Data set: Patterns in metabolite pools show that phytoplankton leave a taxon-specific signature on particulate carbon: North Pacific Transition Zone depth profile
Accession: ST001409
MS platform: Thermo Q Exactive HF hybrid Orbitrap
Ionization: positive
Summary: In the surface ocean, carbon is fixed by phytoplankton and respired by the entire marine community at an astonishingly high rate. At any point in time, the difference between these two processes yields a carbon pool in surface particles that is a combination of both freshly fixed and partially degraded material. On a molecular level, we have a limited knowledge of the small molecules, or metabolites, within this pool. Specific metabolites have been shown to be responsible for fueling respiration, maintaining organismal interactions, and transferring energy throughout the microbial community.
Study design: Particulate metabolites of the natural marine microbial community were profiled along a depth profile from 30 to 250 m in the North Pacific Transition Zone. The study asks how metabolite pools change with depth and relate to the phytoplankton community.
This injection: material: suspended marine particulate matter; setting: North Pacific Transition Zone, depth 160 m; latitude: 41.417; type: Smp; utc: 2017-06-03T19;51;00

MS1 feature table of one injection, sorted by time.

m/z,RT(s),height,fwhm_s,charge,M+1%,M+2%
283.282,373,7.7e4,187,-,-,-
285.181,373,4.8e4,76,-,-,-
220.119,373,4.7e4,50,-,-,-
95.086,373,4.1e4,64,-,-,-
329.622,373,3.7e4,25,-,-,-
233.140,373,3.4e4,9,-,-,-
242.158,373,3.4e4,6,-,-,-
313.176,374,1.7e5,434,-,-,-
243.207,374,6.5e4,113,-,-,-
297.160,374,5.6e4,262,-,-,-
187.097,374,3.5e4,22,-,-,-
153.139,375,4.4e4,35,-,-,-
251.985,375,3.9e4,58,-,-,-
168.088,375,3.5e4,4,-,-,-
313.143,376,5.8e4,180,-,-,-
177.077,376,4.1e4,32,-,-,-
316.285,376,4.6e4,77,-,-,-
230.118,376,4.0e4,6,-,-,-
154.061,376,4.0e4,9,-,-,-
342.218,376,3.9e4,7,-,-,-
136.062,379,3.7e4,34,-,-,-
226.108,379,3.5e4,25,-,-,-
167.068,379,3.4e4,6,-,-,-
247.166,380,1.5e5,328,-,-,-
174.103,380,4.3e4,61,-,-,-
147.055,380,3.8e4,28,-,-,-
136.022,380,3.6e4,21,-,-,-
161.071,380,3.6e4,13,-,-,-
210.160,381,1.3e5,339,-,-,-
266.223,381,8.7e4,288,-,-,-
467.134,381,4.1e4,62,-,-,-
144.077,381,3.6e4,18,-,-,-
242.284,381,3.5e4,34,-,-,-
194.093,382,3.9e4,62,-,-,-
147.977,382,3.8e4,34,-,-,-
219.124,383,4.9e4,197,-,-,-
115.095,383,4.1e4,10,-,-,-
279.019,383,3.7e4,20,-,-,-
93.045,383,3.6e4,26,-,-,-
209.103,384,3.7e4,15,-,-,-
209.128,385,3.5e4,7,-,-,-
331.202,386,3.9e4,31,-,-,-
110.080,386,4.9e4,111,-,-,-
210.113,386,4.7e4,87,-,-,-
211.144,389,5.2e4,136,-,-,-
169.108,389,3.5e4,15,-,-,-
311.020,389,3.5e4,11,-,-,-
238.118,389,3.4e4,15,-,-,-
150.077,390,7.5e4,21,-,-,-
396.037,390,3.5e4,10,-,-,-
183.113,391,4.3e4,58,-,-,-
280.121,391,4.1e4,38,-,-,-
187.097,391,3.6e4,6,-,-,-
156.113,392,4.0e4,28,-,-,-
100.051,393,3.8e4,31,-,-,-
172.097,393,3.5e4,16,-,-,-
145.097,394,3.9e4,32,-,-,-
191.129,394,3.6e4,25,-,-,-
230.103,395,4.0e4,47,-,-,-
244.263,395,3.9e4,16,-,-,-
154.061,395,3.6e4,5,-,-,-
251.985,395,3.6e4,15,-,-,-
330.264,396,3.9e4,23,-,-,-
112.060,396,3.9e4,22,-,-,-
184.108,396,3.6e4,26,-,-,-
461.167,396,3.4e4,14,-,-,-
240.142,398,9.1e4,95,-,-,-
208.108,398,4.5e4,45,-,-,-
122.060,398,4.2e4,27,-,-,-
193.144,398,3.8e4,12,-,-,-
168.088,398,3.5e4,22,-,-,-
250.080,399,4.2e4,9,-,-,-
176.093,399,3.4e4,20,-,-,-
113.048,400,3.7e4,9,-,-,-
455.189,401,1.2e5,13,-,-,-
238.915,401,3.4e4,9,-,-,-
229.101,402,5.7e4,15,-,-,-
394.189,402,5.1e4,186,-,-,-
211.300,402,4.4e4,22,-,-,-
154.086,402,4.2e4,73,-,-,-
64.065,402,3.8e4,14,-,-,-
225.123,402,3.5e4,13,-,-,-
138.027,402,3.5e4,17,-,-,-
439.186,403,1.6e5,19,-,-,-
328.202,403,3.5e4,10,-,-,-
198.099,404,9.0e4,24,-,-,-
485.132,404,5.1e4,8,-,-,-
329.622,404,4.6e4,41,-,-,-
169.108,404,4.5e4,8,-,-,-
101.060,404,4.1e4,4,-,-,-
210.076,404,3.6e4,5,-,-,-
94.546,405,1.3e5,53,-,-,-
461.139,405,3.5e4,6,-,-,-
76.111,406,7.2e4,11,-,-,-
76.041,406,4.5e4,6,-,-,-
339.609,406,4.5e4,14,-,-,-
434.669,407,4.2e4,47,-,-,-
76.027,408,5.6e4,22,-,-,-
267.957,409,1.4e5,21,-,-,-
212.139,409,6.8e4,19,-,-,-
131.162,409,5.4e4,113,-,-,-
78.081,410,1.6e5,19,-,-,-
490.058,410,1.3e5,15,-,-,-
181.022,410,1.1e5,19,-,-,-
519.935,410,6.1e4,23,-,-,-
76.126,410,5.9e4,7,-,-,-
227.535,410,4.5e4,14,-,-,-
435.167,410,3.8e4,22,-,-,-
256.300,411,4.8e4,219,-,-,-
154.061,411,3.8e4,15,-,-,-
168.150,411,3.6e4,10,-,-,-
329.125,412,7.0e4,73,-,-,-
465.045,412,5.4e4,15,-,-,-
446.153,412,4.7e4,60,-,-,-
353.353,412,3.6e4,17,-,-,-
184.108,412,3.5e4,7,-,-,-
179.024,413,2.1e5,20,-,-,-
138.091,413,3.6e4,11,-,-,-
285.144,414,2.3e5,25,-,-,-
463.046,414,1.1e5,17,-,-,-
245.117,414,8.6e4,15,-,-,-
206.035,414,7.7e4,22,-,-,-
193.155,414,7.5e4,16,-,-,-
104.107,414,7.4e4,24,-,-,-
213.066,414,4.7e4,7,-,-,-
207.170,414,4.6e4,12,-,-,-
244.263,414,4.0e4,6,-,-,-
472.895,414,3.9e4,16,-,-,-
225.123,414,3.7e4,23,-,-,-
133.105,414,1.9e5,36,-,-,-
127.073,414,1.5e5,14,-,-,-
269.955,414,1.4e5,19,-,-,-
492.055,414,7.8e4,12,-,-,-
517.937,414,7.1e4,22,-,-,-
227.538,414,4.8e4,29,-,-,-
216.124,414,4.5e4,6,-,-,-
294.967,414,4.0e4,14,-,-,-
296.966,414,3.9e4,14,-,-,-
713.026,415,5.7e4,20,-,-,-
76.125,415,5.6e4,19,-,-,-
208.033,415,4.2e4,17,-,-,-
117.102,416,1.1e5,24,-,-,-
77.082,416,8.0e4,8,-,-,-
286.148,416,4.2e4,10,-,-,-
211.108,416,3.8e4,5,-,-,-
431.003,417,1.2e5,22,-,-,-
182.129,417,4.8e4,225,-,-,-
316.285,417,4.2e4,19,-,-,-
179.118,417,4.2e4,16,-,-,-
358.887,417,3.8e4,14,-,-,-
167.118,417,3.8e4,43,-,-,-
126.078,418,1.3e5,126,-,-,-
323.175,418,7.2e4,31,-,-,-
193.002,418,5.2e4,64,-,-,-
154.086,418,4.9e4,24,-,-,-
283.165,418,3.8e4,23,-,-,-
153.033,418,3.8e4,9,-,-,-
280.121,418,3.7e4,17,-,-,-
382.082,418,3.6e4,12,-,-,-
323.138,419,5.6e4,13,-,-,-
236.124,419,4.2e4,14,-,-,-
168.088,419,3.9e4,15,-,-,-
225.207,420,2.0e5,140,-,-,-
158.101,420,6.6e4,23,-,-,-
193.144,420,4.3e4,25,-,-,-
107.090,420,3.8e4,15,-,-,-
87.092,421,2.1e5,4,-,-,-
151.098,421,2.0e5,8,-,-,-
137.082,421,1.9e5,4,-,-,-
114.066,421,1.7e5,7,-,-,-
75.056,421,1.6e5,17,-,-,-
88.051,421,1.6e5,4,-,-,-
84.056,421,1.4e5,5,-,-,-
85.040,421,1.3e5,4,-,-,-
100.051,421,1.3e5,5,-,-,-
89.035,421,1.2e5,7,-,-,-
170.092,421,1.2e5,4,-,-,-
130.061,421,1.0e5,6,-,-,-
115.087,421,9.9e4,5,-,-,-
145.097,421,9.5e4,5,-,-,-
144.077,421,9.2e4,6,-,-,-
169.108,421,8.8e4,9,-,-,-
96.056,421,8.0e4,29,-,-,-
196.108,421,7.4e4,71,-,-,-
108.056,421,6.6e4,81,-,-,-
165.077,421,6.2e4,100,-,-,-
156.113,421,5.6e4,13,-,-,-
170.129,421,5.5e4,59,-,-,-
164.093,421,5.5e4,21,-,-,-
302.139,421,4.8e4,41,-,-,-
220.119,421,4.3e4,8,-,-,-
396.037,421,4.1e4,24,-,-,-
154.072,421,3.9e4,32,-,-,-
176.093,422,3.9e4,11,-,-,-
150.091,422,3.4e4,10,-,-,-
183.073,423,5.9e4,21,-,-,-
142.123,423,4.3e4,15,-,-,-
152.118,423,3.7e4,23,-,-,-
204.113,424,3.6e4,8,-,-,-
212.894,425,4.8e4,19,-,-,-
